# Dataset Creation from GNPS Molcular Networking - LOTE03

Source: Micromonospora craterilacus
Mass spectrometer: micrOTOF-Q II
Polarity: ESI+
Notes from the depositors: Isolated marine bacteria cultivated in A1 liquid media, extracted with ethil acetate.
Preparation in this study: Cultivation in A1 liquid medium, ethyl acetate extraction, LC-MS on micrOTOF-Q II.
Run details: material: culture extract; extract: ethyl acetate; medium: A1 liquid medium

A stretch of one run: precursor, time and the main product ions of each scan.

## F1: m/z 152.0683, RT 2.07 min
strong (>30%): 110.036
medium (5-30%): 89.902 94.045 95.055 96.046 97.077 106.060 108.078 109.082 118.067 119.038 124.060 133.071 136.017 136.073 150.083

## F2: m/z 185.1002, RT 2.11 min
strong (>30%): 93.055 94.064 110.063
medium (5-30%): 84.000 95.048 97.001 97.078 99.022 99.098 102.969 105.061 111.077 114.051 115.014 116.049 122.009 122.064 123.029 124.066 125.029 129.052 137.091 139.081 143.093 164.923

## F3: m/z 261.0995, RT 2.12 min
strong (>30%): 91.058 94.062 95.059 103.055 106.064 108.048 110.069 117.069 122.064 123.083 125.068 126.047 140.074 259.133
medium (5-30%): 96.031 98.102 109.034 109.095 113.028 113.104 114.045 119.061 124.049 127.053 128.067 130.054 131.073 135.096 141.063 141.122 155.101 169.085 188.952 197.092 242.120 259.281

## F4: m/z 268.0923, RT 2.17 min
strong (>30%): 119.036 136.065
medium (5-30%): 82.034 94.036 104.044 108.047 109.055 109.147 110.049 115.061 118.064 124.080 137.070
weak (<5%): 93.052 95.024 97.023 105.880 120.044 126.102 133.054 134.101 135.039 138.050 151.083 152.070 153.059

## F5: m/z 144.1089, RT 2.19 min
strong (>30%): 113.029
medium (5-30%): 112.960 114.035
weak (<5%): 57.087

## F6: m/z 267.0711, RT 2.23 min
strong (>30%): 119.041 136.064
medium (5-30%): 94.034 95.044 107.048 108.047 108.084 117.046 121.042 135.046 137.054 137.124 149.083
weak (<5%): 91.053 105.034 109.044 111.088 120.018 134.963 265.133

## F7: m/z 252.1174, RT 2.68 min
strong (>30%): 119.036 136.065
medium (5-30%): 94.040 109.057 110.063 117.057 137.056

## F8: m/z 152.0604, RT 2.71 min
strong (>30%): 110.036
medium (5-30%): 110.181 110.732 114.963 138.048 150.499
weak (<5%): 90.149

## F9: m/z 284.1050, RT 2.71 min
strong (>30%): 109.057 110.037 152.059 153.051
medium (5-30%): 94.060 98.066 102.054 105.039 109.148 111.023 118.075 134.059 135.045 154.073 154.973 156.987 163.889 265.088 267.111 269.060 282.109

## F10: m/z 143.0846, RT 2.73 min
strong (>30%): 113.027
medium (5-30%): 69.471 112.027 114.643 117.068

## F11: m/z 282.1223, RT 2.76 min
strong (>30%): 108.054 110.045 135.034 280.108 282.125
medium (5-30%): 91.046 95.057 100.116 104.063 106.032 107.056 107.952 109.045 120.047 121.036 123.079 128.048 133.056 133.973 134.966 137.049 137.933 150.103 152.058 153.029 154.033 262.120 263.084 264.105 264.709 278.727
weak (<5%): 94.055 119.859 132.955 222.970 262.862

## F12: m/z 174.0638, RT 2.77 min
strong (>30%): 102.048 103.056 130.067
medium (5-30%): 85.874 89.032 96.044 98.013 104.057 105.930 112.030 113.028 123.073 128.050 129.055 133.056 174.068
weak (<5%): 115.049
